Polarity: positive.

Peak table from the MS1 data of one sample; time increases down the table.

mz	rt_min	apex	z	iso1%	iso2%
110.020	7.42	1.5e1	-	-	-
114.968	7.42	1.1e1	-	-	-
401.186	7.42	1.6e1	-	-	-
143.962	7.43	1.2e1	-	-	-
187.958	7.44	9.1e0	-	-	-
141.963	7.46	4.7e1	-	-	-
154.992	7.46	2.2e1	-	-	-
169.979	7.48	1.9e1	-	-	-
114.973	7.50	1.3e1	-	-	-
131.971	7.51	1.1e1	-	-	-
211.141	7.52	2.1e1	-	-	-
166.129	7.52	1.6e1	-	-	-
159.969	7.52	1.1e1	-	-	-
283.064	7.53	2.4e1	-	-	-
251.126	7.53	1.8e1	-	-	-
511.196	7.53	1.3e1	-	-	-
238.067	7.53	2.8e1	-	-	-
324.092	7.53	1.9e1	-	-	-
279.091	7.53	1.5e1	-	-	-
147.118	7.54	4.7e1	-	-	-
241.879	7.54	1.9e1	-	-	-
111.519	7.55	1.2e1	-	-	-
123.117	7.55	1.1e1	-	-	-
612.300	7.56	3.7e1	-	-	-
184.988	7.58	1.6e1	-	-	-
362.294	7.59	3.4e1	-	-	-
159.967	7.59	1.2e1	-	-	-
391.156	7.59	9.1e0	-	-	-
267.067	7.59	3.5e1	-	-	-
720.404	7.59	2.8e1	-	-	-
779.308	7.59	1.1e1	-	-	-
177.128	7.60	4.4e1	-	-	-
159.120	7.60	3.6e1	-	-	-
348.278	7.60	2.8e1	-	-	-
151.114	7.60	1.8e1	-	-	-
770.332	7.60	1.2e1	-	-	-
383.174	7.60	8.9e0	-	-	-
712.407	7.61	3.3e1	-	-	-
133.103	7.61	3.1e1	-	-	-
1097.561	7.61	3.0e1	-	-	-
736.389	7.61	2.8e1	-	-	-
135.121	7.61	2.8e1	-	-	-
167.148	7.61	2.5e1	-	-	-
710.420	7.61	1.3e1	-	-	-
768.316	7.61	1.3e1	-	-	-
1103.580	7.61	1.2e1	-	-	-
589.451	7.61	1.2e1	-	-	-
177.131	7.62	4.5e1	-	-	-
267.071	7.62	3.1e1	-	-	-
369.207	7.62	2.1e1	-	-	-
171.106	7.62	1.9e1	-	-	-
182.986	7.63	1.3e1	-	-	-
123.117	7.63	9.1e0	-	-	-
156.974	7.64	2.2e1	-	-	-
171.992	7.67	1.6e1	-	-	-
114.971	7.67	1.4e1	-	-	-
280.100	7.67	1.3e1	-	-	-
111.986	7.69	2.5e1	-	-	-
139.989	7.69	2.1e1	-	-	-
145.937	7.69	1.2e1	-	-	-
111.982	7.69	2.4e1	-	-	-
100.507	7.69	1.6e1	-	-	-
165.990	7.70	1.0e1	-	-	-
237.150	7.71	3.4e1	-	-	-
137.132	7.71	2.4e1	-	-	-
105.070	7.71	1.6e1	-	-	-
297.096	7.71	9.9e0	-	-	-
121.103	7.71	9.1e0	-	-	-
119.084	7.72	2.3e1	-	-	-
154.988	7.72	2.0e1	-	-	-
268.077	7.72	1.9e1	-	-	-
110.018	7.73	2.4e1	-	-	-
112.964	7.74	1.3e1	-	-	-
117.961	7.74	1.0e1	-	-	-
111.987	7.75	2.6e1	-	-	-
141.961	7.77	4.3e1	-	-	-
187.959	7.78	9.1e0	-	-	-
154.992	7.79	2.2e1	-	-	-
303.885	7.80	1.3e1	-	-	-
171.996	7.81	1.4e1	-	-	-
130.006	7.81	1.3e1	-	-	-
236.941	7.81	1.2e1	-	-	-
115.966	7.82	1.7e1	-	-	-
165.988	7.82	9.1e0	-	-	-
139.989	7.83	2.2e1	-	-	-
145.934	7.84	1.4e1	-	-	-
156.972	7.85	1.3e1	-	-	-
351.212	7.85	8.1e0	-	-	-
114.973	7.87	9.1e0	-	-	-
111.522	7.87	9.1e0	-	-	-
145.929	7.89	1.2e1	-	-	-
112.966	7.91	1.6e1	-	-	-
157.998	7.91	9.5e0	-	-	-
159.967	7.92	1.4e1	-	-	-
258.894	7.94	1.0e1	-	-	-
143.962	7.94	9.1e0	-	-	-
154.991	7.95	2.1e1	-	-	-
531.291	7.96	1.9e1	-	-	-
114.974	7.96	9.1e0	-	-	-
567.324	7.97	4.5e1	-	-	-
639.248	7.97	2.8e1	-	-	-
100.510	7.97	1.6e1	-	-	-
532.284	7.97	8.1e0	-	-	-
638.243	7.97	4.3e1	-	-	-
301.251	7.97	3.4e1	-	-	-
607.315	7.97	2.8e1	-	-	-
283.242	7.97	1.5e1	-	-	-
141.961	7.99	4.4e1	-	-	-
115.966	7.99	1.9e1	-	-	-
171.994	7.99	1.6e1	-	-	-
159.963	8.04	1.5e1	-	-	-
236.941	8.07	1.5e1	-	-	-
113.014	8.07	9.8e0	-	-	-
159.967	8.10	1.5e1	-	-	-
111.521	8.10	1.2e1	-	-	-
184.983	8.11	1.7e1	-	-	-
182.987	8.13	1.6e1	-	-	-
112.962	8.14	1.4e1	-	-	-
149.026	8.14	1.4e1	-	-	-
141.963	8.15	4.2e1	-	-	-
111.518	8.15	1.5e1	-	-	-
165.987	8.15	9.7e0	-	-	-
117.960	8.16	8.9e0	-	-	-
158.007	8.17	1.1e1	-	-	-
111.985	8.18	2.5e1	-	-	-
154.995	8.19	2.4e1	-	-	-
182.984	8.20	1.6e1	-	-	-
112.516	8.21	1.2e1	-	-	-
110.019	8.22	2.7e1	-	-	-
140.997	8.22	1.0e1	-	-	-
241.886	8.23	2.7e1	-	-	-
112.513	8.24	8.1e0	-	-	-
187.959	8.26	9.1e0	-	-	-
115.969	8.30	1.7e1	-	-	-
184.982	8.31	1.3e1	-	-	-
111.988	8.32	2.0e1	-	-	-
111.520	8.32	1.6e1	-	-	-
156.967	8.32	1.2e1	-	-	-
145.935	8.33	1.3e1	-	-	-
139.986	8.34	2.0e1	-	-	-
184.987	8.35	1.4e1	-	-	-
182.981	8.36	2.2e1	-	-	-
143.961	8.36	1.6e1	-	-	-
154.989	8.37	2.6e1	-	-	-
186.957	8.39	4.7e1	-	-	-
139.988	8.40	2.6e1	-	-	-
111.984	8.41	2.7e1	-	-	-
111.523	8.43	1.5e1	-	-	-
241.885	8.43	1.4e1	-	-	-
303.882	8.43	9.1e0	-	-	-
114.970	8.44	1.0e1	-	-	-
115.964	8.45	2.2e1	-	-	-
258.888	8.45	1.1e1	-	-	-
117.959	8.45	1.0e1	-	-	-
141.964	8.46	4.1e1	-	-	-
112.958	8.46	1.1e1	-	-	-
112.016	8.47	4.6e1	-	-	-
171.997	8.49	1.7e1	-	-	-
100.509	8.50	2.0e1	-	-	-
112.520	8.52	1.2e1	-	-	-
159.968	8.53	1.5e1	-	-	-
111.986	8.54	2.6e1	-	-	-
139.989	8.54	2.0e1	-	-	-
112.963	8.55	1.6e1	-	-	-
140.997	8.55	1.0e1	-	-	-
154.992	8.57	1.8e1	-	-	-
171.994	8.58	1.2e1	-	-	-
145.931	8.61	9.6e0	-	-	-
199.991	8.61	8.9e0	-	-	-
100.506	8.63	1.7e1	-	-	-
139.993	8.63	2.5e1	-	-	-
112.968	8.66	8.1e0	-	-	-
265.102	8.68	1.4e1	-	-	-
165.989	8.68	1.2e1	-	-	-
158.008	8.70	1.2e1	-	-	-
112.518	8.70	1.1e1	-	-	-
114.971	8.70	1.0e1	-	-	-
115.966	8.71	2.0e1	-	-	-
111.520	8.72	1.9e1	-	-	-
171.996	8.72	1.4e1	-	-	-
159.968	8.73	1.5e1	-	-	-
100.509	8.76	2.1e1	-	-	-
113.014	8.77	1.4e1	-	-	-
182.993	8.78	9.5e0	-	-	-
169.981	8.79	2.3e1	-	-	-
241.889	8.79	1.9e1	-	-	-
112.964	8.79	1.7e1	-	-	-
100.505	8.80	1.6e1	-	-	-
145.930	8.80	1.2e1	-	-	-
139.026	8.80	9.1e0	-	-	-
114.971	8.82	1.0e1	-	-	-
145.935	8.87	1.1e1	-	-	-
184.987	8.89	2.2e1	-	-	-
333.203	8.90	1.2e1	-	-	-
143.965	8.91	1.5e1	-	-	-
241.886	8.92	1.6e1	-	-	-
236.947	8.92	1.4e1	-	-	-
159.971	8.92	1.2e1	-	-	-
111.985	8.96	2.5e1	-	-	-
154.992	8.96	2.1e1	-	-	-
140.995	8.98	1.0e1	-	-	-
141.961	9.00	4.4e1	-	-	-
171.994	9.00	1.7e1	-	-	-
158.001	9.01	1.0e1	-	-	-
169.977	9.03	2.2e1	-	-	-
100.013	9.03	9.1e0	-	-	-
154.989	9.07	2.2e1	-	-	-
140.990	9.07	1.1e1	-	-	-
121.068	9.09	3.6e1	-	-	-
145.928	9.09	1.2e1	-	-	-
112.514	9.10	1.0e1	-	-	-
790.372	9.11	2.1e1	-	-	-
111.519	9.11	1.4e1	-	-	-
425.142	9.12	2.2e1	-	-	-
486.096	9.12	3.9e1	-	-	-
288.299	9.12	1.6e1	-	-	-
369.177	9.13	3.5e1	-	-	-
487.106	9.13	2.7e1	-	-	-
791.396	9.13	1.8e1	-	-	-
440.091	9.13	1.4e1	-	-	-
235.011	9.13	1.4e1	-	-	-
113.016	9.13	1.0e1	-	-	-
446.269	9.13	8.1e0	-	-	-
111.985	9.14	2.6e1	-	-	-
147.067	9.14	2.2e1	-	-	-
489.105	9.14	1.7e1	-	-	-
115.968	9.16	1.9e1	-	-	-
169.982	9.16	1.7e1	-	-	-
159.964	9.16	1.2e1	-	-	-
101.074	9.16	1.0e1	-	-	-
112.515	9.17	1.2e1	-	-	-
117.962	9.18	1.1e1	-	-	-
115.964	9.19	2.4e1	-	-	-
258.244	9.20	4.5e1	-	-	-
186.957	9.22	4.4e1	1	14	-
241.885	9.23	2.1e1	-	-	-
139.989	9.23	2.0e1	-	-	-
100.511	9.23	1.8e1	-	-	-
387.179	9.28	2.2e1	-	-	-
141.959	9.29	3.7e1	-	-	-
179.110	9.29	9.1e0	-	-	-
184.987	9.30	1.7e1	-	-	-
112.518	9.30	1.0e1	-	-	-
154.990	9.31	2.1e1	-	-	-
111.520	9.32	1.9e1	-	-	-
143.963	9.32	1.1e1	-	-	-
112.966	9.34	1.3e1	-	-	-
158.006	9.35	9.1e0	-	-	-
156.971	9.36	1.3e1	-	-	-
140.993	9.36	1.0e1	-	-	-
165.987	9.38	9.1e0	-	-	-
241.888	9.39	2.1e1	-	-	-
258.890	9.39	1.6e1	-	-	-
159.965	9.39	1.2e1	-	-	-
275.199	9.39	1.0e1	-	-	-
141.960	9.41	3.8e1	-	-	-
139.990	9.41	2.4e1	-	-	-
258.893	9.45	1.1e1	-	-	-
114.972	9.46	1.2e1	-	-	-
100.508	9.47	2.4e1	-	-	-
112.519	9.47	1.1e1	-	-	-
186.958	9.48	4.6e1	-	-	-
140.996	9.48	1.2e1	-	-	-
158.003	9.49	1.0e1	-	-	-
100.013	9.49	8.9e0	-	-	-
141.962	9.50	3.8e1	-	-	-
117.957	9.50	1.1e1	-	-	-
128.953	9.52	4.6e1	-	-	-
169.981	9.52	2.5e1	-	-	-
182.990	9.52	1.0e1	-	-	-
115.967	9.54	2.1e1	-	-	-
111.984	9.54	1.6e1	-	-	-
102.033	9.55	9.1e0	-	-	-
258.890	9.56	1.2e1	-	-	-
113.013	9.57	1.5e1	-	-	-
101.070	9.57	1.0e1	-	-	-
275.204	9.59	1.5e1	-	-	-
171.995	9.60	1.2e1	-	-	-
156.985	9.60	1.0e1	-	-	-
143.962	9.62	1.5e1	-	-	-
112.515	9.62	1.2e1	-	-	-
145.930	9.64	8.6e0	-	-	-
111.985	9.66	2.1e1	-	-	-
171.993	9.67	1.4e1	-	-	-
115.966	9.67	2.0e1	-	-	-
154.996	9.68	2.2e1	-	-	-
114.969	9.69	1.1e1	-	-	-
186.961	9.70	4.9e1	-	-	-
159.965	9.71	1.1e1	-	-	-
112.520	9.72	1.2e1	-	-	-
275.200	9.73	1.5e1	-	-	-
153.985	9.75	1.2e1	-	-	-
141.961	9.79	4.3e1	-	-	-
139.989	9.80	3.1e1	-	-	-
113.016	9.80	1.0e1	-	-	-
117.966	9.80	9.1e0	-	-	-
153.982	9.80	8.5e0	-	-	-
112.518	9.81	1.1e1	-	-	-
184.990	9.83	1.9e1	-	-	-
114.973	9.83	1.1e1	-	-	-
128.954	9.84	4.9e1	-	-	-
145.960	9.85	8.7e0	-	-	-
186.964	9.87	4.6e1	-	-	-
140.999	9.87	1.3e1	-	-	-
143.961	9.92	1.7e1	-	-	-
130.969	9.94	4.7e1	-	-	-
186.960	9.94	4.2e1	-	-	-
111.985	9.94	1.9e1	-	-	-
169.980	9.95	1.6e1	-	-	-
101.069	9.96	1.2e1	-	-	-
139.993	9.97	1.9e1	-	-	-
112.519	9.99	1.3e1	-	-	-
117.963	9.99	1.3e1	-	-	-
154.987	10.00	2.3e1	-	-	-
184.989	10.00	1.8e1	-	-	-
110.520	10.01	8.1e0	-	-	-
145.931	10.04	8.8e0	-	-	-
172.000	10.05	1.1e1	-	-	-
165.985	10.05	1.1e1	-	-	-
460.270	10.08	4.3e1	-	-	-
437.202	10.08	3.4e1	-	-	-
446.257	10.08	2.9e1	-	-	-
100.509	10.08	2.7e1	-	-	-
169.982	10.08	1.4e1	-	-	-
258.886	10.09	1.0e1	-	-	-
110.519	10.09	9.1e0	-	-	-
415.210	10.10	4.2e1	-	-	-
111.520	10.12	2.0e1	-	-	-
153.989	10.14	1.0e1	-	-	-
111.987	10.16	1.6e1	-	-	-
113.013	10.16	1.4e1	-	-	-
143.957	10.16	1.2e1	-	-	-
241.886	10.17	2.0e1	-	-	-
135.116	10.19	1.4e1	-	-	-
184.986	10.20	2.2e1	-	-	-
117.962	10.21	1.7e1	-	-	-
182.988	10.21	1.4e1	-	-	-
130.969	10.23	4.1e1	-	-	-
111.983	10.23	2.3e1	-	-	-
154.997	10.24	2.1e1	-	-	-
186.960	10.25	4.8e1	-	-	-
115.964	10.26	2.1e1	-	-	-
143.964	10.27	1.5e1	-	-	-
156.994	10.27	1.0e1	-	-	-
139.022	10.27	8.6e0	-	-	-
346.293	10.28	3.9e1	-	-	-
191.184	10.28	1.1e1	-	-	-
346.302	10.29	3.5e1	-	-	-
135.117	10.29	1.5e1	-	-	-
297.254	10.29	1.0e1	-	-	-
382.269	10.30	2.6e1	-	-	-
358.168	10.30	1.5e1	-	-	-
360.315	10.31	2.5e1	-	-	-
369.155	10.31	1.6e1	-	-	-
571.248	10.32	4.2e1	-	-	-
286.122	10.32	1.3e1	-	-	-
569.249	10.32	4.3e1	-	-	-
243.212	10.32	3.7e1	-	-	-
615.301	10.32	3.0e1	1	43	-
568.236	10.32	3.0e1	-	-	-
1407.667	10.32	2.8e1	-	-	-
715.346	10.32	2.0e1	-	-	-
679.386	10.32	1.2e1	-	-	-
737.278	10.32	1.0e1	-	-	-
673.303	10.33	3.3e1	-	-	-
425.293	10.33	2.6e1	-	-	-
1042.525	10.33	2.5e1	2	80	-
406.184	10.33	2.2e1	-	-	-
730.800	10.33	1.7e1	-	-	-
813.208	10.33	1.6e1	-	-	-
627.244	10.33	1.5e1	-	-	-
1043.512	10.34	3.0e1	1	97	53
673.313	10.34	2.8e1	-	-	-
110.021	10.34	2.5e1	-	-	-
772.308	10.34	1.8e1	-	-	-
358.160	10.34	1.5e1	-	-	-
674.290	10.34	1.4e1	-	-	-
741.288	10.34	1.3e1	-	-	-
279.237	10.35	2.3e1	-	-	-
391.324	10.35	2.1e1	-	-	-
593.258	10.35	1.8e1	-	-	-
573.229	10.35	1.8e1	-	-	-
833.227	10.35	1.3e1	-	-	-
767.322	10.35	1.2e1	-	-	-
413.207	10.35	1.1e1	-	-	-
703.827	10.36	1.9e1	-	-	-
453.252	10.37	1.3e1	-	-	-
140.990	10.37	1.0e1	-	-	-
405.344	10.38	1.6e1	-	-	-
341.266	10.38	1.0e1	-	-	-
434.357	10.38	1.0e1	-	-	-
111.985	10.39	1.5e1	-	-	-
474.247	10.39	1.0e1	-	-	-
186.958	10.40	3.6e1	-	-	-
140.997	10.40	1.4e1	-	-	-
159.968	10.40	1.2e1	-	-	-
425.287	10.41	4.4e1	-	-	-
420.333	10.41	9.1e0	-	-	-
128.953	10.42	3.4e1	-	-	-
135.116	10.42	1.1e1	-	-	-
